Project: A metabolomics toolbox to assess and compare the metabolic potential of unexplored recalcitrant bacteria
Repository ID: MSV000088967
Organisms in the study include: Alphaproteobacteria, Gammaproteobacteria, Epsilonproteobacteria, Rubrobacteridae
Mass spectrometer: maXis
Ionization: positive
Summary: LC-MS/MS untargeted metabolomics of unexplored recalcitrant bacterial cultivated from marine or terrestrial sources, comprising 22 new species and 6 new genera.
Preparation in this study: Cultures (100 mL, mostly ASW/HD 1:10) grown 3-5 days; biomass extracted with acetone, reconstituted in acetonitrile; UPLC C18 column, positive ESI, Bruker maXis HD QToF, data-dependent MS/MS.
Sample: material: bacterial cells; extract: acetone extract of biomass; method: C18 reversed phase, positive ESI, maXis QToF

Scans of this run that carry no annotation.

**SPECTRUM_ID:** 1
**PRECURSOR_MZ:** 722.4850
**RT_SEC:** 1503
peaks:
[722.4840,100]
[691.4664,8]
[720.0120,5]
[691.9686,4]
[720.5117,3]
[692.4711,1]
[309.2791,1]
[615.4367,1]
//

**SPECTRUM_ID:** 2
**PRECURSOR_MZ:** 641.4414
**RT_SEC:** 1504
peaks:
[641.4417,100]
[283.2632,3]
[639.4573,2]
[638.9415,1]
//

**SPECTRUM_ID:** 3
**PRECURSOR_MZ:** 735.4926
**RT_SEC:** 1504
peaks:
[735.4934,100]
[700.4724,3]
[700.9755,3]
[701.4752,2]
[309.2792,1]
//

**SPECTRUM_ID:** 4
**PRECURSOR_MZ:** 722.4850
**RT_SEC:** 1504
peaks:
[722.4855,100]
[720.0125,5]
[691.4672,4]
[691.9686,3]
[720.5114,3]
[692.4715,1]
[309.2785,1]
[281.2490,1]
//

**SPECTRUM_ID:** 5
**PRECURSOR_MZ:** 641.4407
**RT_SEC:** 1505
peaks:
[641.4410,100]
[283.2634,2]
[639.4547,2]
//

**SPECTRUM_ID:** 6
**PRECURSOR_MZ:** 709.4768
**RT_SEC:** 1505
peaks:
[709.4781,100]
[309.2798,11]
[307.2637,5]
[707.4812,2]
[641.4429,2]
[310.2831,2]
[641.9435,2]
[678.4620,1]
//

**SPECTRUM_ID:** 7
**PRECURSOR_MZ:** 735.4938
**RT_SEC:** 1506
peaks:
[735.4938,100]
[309.2794,1]
[307.2639,1]
[700.4713,1]
[700.9741,1]
//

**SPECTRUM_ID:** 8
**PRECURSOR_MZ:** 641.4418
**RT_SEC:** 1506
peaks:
[641.4418,100]
[639.4574,2]
[283.2632,2]
//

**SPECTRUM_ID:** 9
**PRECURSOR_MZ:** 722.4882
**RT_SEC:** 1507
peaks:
[722.4856,100]
[720.0115,5]
[720.5111,4]
[691.4670,3]
[691.9675,2]
[309.2796,1]
[692.4714,1]
[720.9854,1]
//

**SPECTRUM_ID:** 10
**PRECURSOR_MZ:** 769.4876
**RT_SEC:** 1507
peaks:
[735.4940,100]
[735.9961,87]
[736.4975,39]
[736.9980,13]
[767.0579,5]
[737.5010,4]
[767.5594,4]
//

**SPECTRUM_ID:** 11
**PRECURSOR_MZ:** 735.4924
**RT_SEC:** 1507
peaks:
[735.4933,100]
[309.2789,1]
[307.2637,1]
//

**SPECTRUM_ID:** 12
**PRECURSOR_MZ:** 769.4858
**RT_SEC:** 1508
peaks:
[735.4936,100]
[735.9959,84]
[736.4969,39]
[736.9979,15]
[767.0560,3]
[767.5623,3]
[737.5004,2]
//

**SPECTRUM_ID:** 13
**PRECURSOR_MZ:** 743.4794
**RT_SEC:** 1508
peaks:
[743.4814,100]
[713.4813,12]
[741.5218,11]
[713.9809,3]
[265.9626,2]
[90.9772,2]
[226.9532,1]
[362.9268,1]
[709.9818,1]
[129.9876,1]
[375.1988,1]
[741.0047,1]
//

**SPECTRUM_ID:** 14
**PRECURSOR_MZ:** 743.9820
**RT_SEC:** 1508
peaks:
[743.9825,100]
[713.4808,20]
[713.9818,11]
[742.0241,11]
[741.5225,9]
[226.9524,2]
[714.4842,2]
[90.9763,2]
//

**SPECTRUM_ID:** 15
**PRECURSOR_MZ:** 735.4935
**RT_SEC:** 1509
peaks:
[735.4938,100]
[309.2794,1]
[307.2636,1]
//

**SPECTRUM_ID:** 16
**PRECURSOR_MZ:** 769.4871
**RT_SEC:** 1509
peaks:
[735.4933,100]
[735.9945,82]
[736.4967,40]
[736.9977,13]
[737.4995,3]
[767.0555,2]
//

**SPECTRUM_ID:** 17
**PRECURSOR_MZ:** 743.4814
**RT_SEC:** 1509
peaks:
[743.4817,100]
[713.4805,9]
[741.5226,9]
[713.9808,2]
[265.9617,1]
[375.1983,1]
[226.9521,1]
//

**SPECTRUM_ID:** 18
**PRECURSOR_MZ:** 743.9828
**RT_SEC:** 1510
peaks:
[743.9825,100]
[713.4802,15]
[742.0237,10]
[741.5214,10]
[713.9818,9]
[714.4814,2]
[226.9522,2]
[265.9613,1]
[375.1994,1]
//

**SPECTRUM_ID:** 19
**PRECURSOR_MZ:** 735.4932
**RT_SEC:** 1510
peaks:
[735.4943,100]
[309.2788,1]
[307.2632,1]
//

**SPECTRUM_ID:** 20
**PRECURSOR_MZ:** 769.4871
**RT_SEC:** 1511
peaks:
[735.4941,100]
[735.9959,83]
[736.4979,39]
[736.9987,14]
[737.5019,4]
[767.0588,2]
//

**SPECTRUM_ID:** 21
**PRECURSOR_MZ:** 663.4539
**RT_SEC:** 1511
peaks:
[663.4548,100]
[660.9818,3]
[661.4769,2]
//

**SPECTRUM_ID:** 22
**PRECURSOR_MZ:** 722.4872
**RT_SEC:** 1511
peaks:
[722.4857,100]
[720.0106,2]
[720.5137,2]
[283.2635,1]
[691.4683,1]
[307.2638,1]
[691.9714,1]
//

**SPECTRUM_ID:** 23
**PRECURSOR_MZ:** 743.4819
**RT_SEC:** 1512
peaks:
[743.4825,100]
[741.5218,12]
[713.4811,8]
[713.9797,3]
[265.9628,2]
[309.2782,1]
[226.9521,1]
[90.9764,1]
//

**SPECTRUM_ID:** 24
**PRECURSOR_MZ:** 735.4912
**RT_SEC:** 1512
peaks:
[735.4930,100]
[309.2789,1]
[307.2634,1]
//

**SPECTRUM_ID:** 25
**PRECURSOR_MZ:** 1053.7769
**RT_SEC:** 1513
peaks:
[1053.7765,100]
[771.5219,5]
[772.5259,2]
[843.5425,1]
[844.5419,1]
[1051.7555,1]
[857.5599,1]
//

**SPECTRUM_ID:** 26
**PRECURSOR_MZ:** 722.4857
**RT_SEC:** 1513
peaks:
[722.4860,100]
[720.0121,3]
[720.5073,1]
[691.4667,1]
[307.2638,1]
[283.2635,1]
[691.9672,1]
[309.2789,1]
//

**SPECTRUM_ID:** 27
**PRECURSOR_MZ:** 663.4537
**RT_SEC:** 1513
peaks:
[663.4547,100]
[661.4756,5]
[660.9794,4]
//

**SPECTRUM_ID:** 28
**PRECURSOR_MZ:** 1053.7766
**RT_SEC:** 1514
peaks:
[1053.7778,100]
[771.5231,4]
[772.5255,2]
[843.5435,1]
[857.5601,1]
[844.5471,1]
[489.2666,1]
//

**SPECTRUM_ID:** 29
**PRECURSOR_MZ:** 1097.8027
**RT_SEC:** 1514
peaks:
[1097.8040,100]
[815.5488,6]
[816.5504,3]
[887.5676,1]
[901.5833,1]
[888.5722,1]
[817.5535,1]
[771.5218,1]
[533.2898,1]
//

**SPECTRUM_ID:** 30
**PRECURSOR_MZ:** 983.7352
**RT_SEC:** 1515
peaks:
[983.7369,100]
[981.7010,4]
[701.4821,1]
[309.2800,1]
[727.4958,1]
//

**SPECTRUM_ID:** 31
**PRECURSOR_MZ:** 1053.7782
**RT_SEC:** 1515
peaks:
[1053.7791,100]
[771.5223,5]
[772.5262,2]
[843.5435,2]
[857.5598,1]
[844.5476,1]
[773.5297,1]
[727.4948,1]
//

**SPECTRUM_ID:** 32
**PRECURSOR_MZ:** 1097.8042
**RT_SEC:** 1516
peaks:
[1097.8052,100]
[815.5494,8]
[816.5519,3]
[887.5694,1]
[817.5546,1]
[901.5846,1]
[888.5720,1]
[771.5228,1]
[1027.7615,1]
[533.2924,1]
//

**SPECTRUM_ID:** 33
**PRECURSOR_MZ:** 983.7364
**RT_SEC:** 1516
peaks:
[983.7366,100]
[981.7011,3]
[309.2781,2]
[701.4815,1]
//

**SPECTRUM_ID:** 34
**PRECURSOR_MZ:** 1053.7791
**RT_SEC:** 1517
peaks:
[1053.7772,100]
[771.5215,4]
[772.5252,2]
[843.5426,1]
[857.5584,1]
[844.5438,1]
[773.5281,1]
[727.4970,1]
//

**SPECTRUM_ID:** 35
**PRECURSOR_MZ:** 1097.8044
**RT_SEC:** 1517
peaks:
[1097.8036,100]
[815.5478,7]
[816.5505,4]
[887.5689,2]
[817.5555,1]
[888.5724,1]
[901.5822,1]
[771.5190,1]
[533.2922,1]
//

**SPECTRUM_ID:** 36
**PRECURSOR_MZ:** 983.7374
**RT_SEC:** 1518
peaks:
[983.7360,100]
[309.2787,4]
[981.6992,2]
[701.4810,1]
//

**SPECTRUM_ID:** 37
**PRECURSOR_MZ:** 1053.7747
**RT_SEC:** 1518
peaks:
[1053.7773,100]
[771.5221,5]
[772.5255,2]
[843.5425,1]
[844.5464,1]
[857.5571,1]
[727.4957,1]
[773.5278,1]
//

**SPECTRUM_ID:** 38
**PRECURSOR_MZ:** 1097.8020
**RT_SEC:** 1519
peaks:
[1097.8037,100]
[815.5476,7]
[816.5508,3]
[887.5695,2]
[901.5834,1]
[888.5715,1]
[771.5222,1]
[817.5530,1]
//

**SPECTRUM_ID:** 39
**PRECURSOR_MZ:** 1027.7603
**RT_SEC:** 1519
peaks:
[1027.7610,100]
[1025.7236,5]
[309.2789,3]
[745.5049,1]
[771.5229,1]
[817.5278,1]
[746.5088,1]
[701.4824,1]
//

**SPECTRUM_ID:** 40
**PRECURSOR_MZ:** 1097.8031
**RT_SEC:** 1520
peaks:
[1097.8030,100]
[815.5475,7]
[816.5511,3]
[887.5684,2]
[817.5543,1]
[901.5831,1]
[771.5212,1]
[888.5701,1]
[533.2914,1]
//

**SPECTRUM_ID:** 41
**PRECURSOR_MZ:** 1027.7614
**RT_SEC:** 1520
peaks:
[1027.7616,100]
[1025.7255,4]
[309.2795,4]
[745.5047,2]
[771.5197,2]
[817.5261,1]
[746.5107,1]
[772.5268,1]
//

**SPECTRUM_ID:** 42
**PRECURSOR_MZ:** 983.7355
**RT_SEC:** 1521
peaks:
[983.7359,100]
[309.2792,3]
[981.6992,2]
[701.4800,1]
[727.4924,1]
//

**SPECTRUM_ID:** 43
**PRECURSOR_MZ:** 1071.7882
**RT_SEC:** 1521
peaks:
[1071.7891,100]
[1069.7517,5]
[309.2792,5]
[789.5320,2]
[815.5487,2]
[790.5392,1]
[816.5524,1]
[861.5524,1]
//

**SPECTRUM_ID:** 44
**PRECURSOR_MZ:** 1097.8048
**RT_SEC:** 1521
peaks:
[1097.8049,100]
[815.5492,6]
[816.5519,3]
[887.5691,1]
[817.5529,1]
[901.5870,1]
[888.5728,1]
[771.5216,1]
[533.2932,1]
//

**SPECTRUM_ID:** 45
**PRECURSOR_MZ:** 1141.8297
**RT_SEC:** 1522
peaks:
[1141.8287,100]
[859.5753,8]
[860.5797,3]
[931.5949,1]
[861.5822,1]
[945.6116,1]
[932.5989,1]
[815.5460,1]
[816.5495,1]
//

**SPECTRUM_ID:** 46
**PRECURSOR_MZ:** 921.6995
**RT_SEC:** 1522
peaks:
[921.6998,100]
//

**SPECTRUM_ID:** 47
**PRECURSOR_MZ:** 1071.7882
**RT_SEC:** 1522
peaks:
[1071.7885,100]
[789.5323,3]
[1069.7527,2]
[815.5479,2]
[309.2790,2]
[790.5374,1]
[816.5488,1]
[861.5546,1]
[875.5723,1]
//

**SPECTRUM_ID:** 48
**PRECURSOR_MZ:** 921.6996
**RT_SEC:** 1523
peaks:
[921.6992,100]
[639.4417,1]
[711.4647,1]
//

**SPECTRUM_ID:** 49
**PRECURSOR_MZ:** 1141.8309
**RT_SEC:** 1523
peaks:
[1141.8285,100]
[859.5737,9]
[860.5778,4]
[931.5922,1]
[861.5804,1]
[945.6102,1]
[815.5477,1]
[932.5973,1]
[577.3187,1]
//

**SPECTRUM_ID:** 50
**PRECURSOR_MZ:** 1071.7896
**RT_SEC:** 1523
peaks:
[1071.7878,100]
[815.5472,3]
[789.5329,3]
[309.2789,2]
[816.5520,2]
[1069.7535,1]
[790.5338,1]
[861.5547,1]
[533.2939,1]
[791.5399,1]
[875.5668,1]
//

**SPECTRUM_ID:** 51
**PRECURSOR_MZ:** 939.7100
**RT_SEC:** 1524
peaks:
[939.7106,100]
[937.6735,2]
[309.2782,2]
[657.4553,1]
//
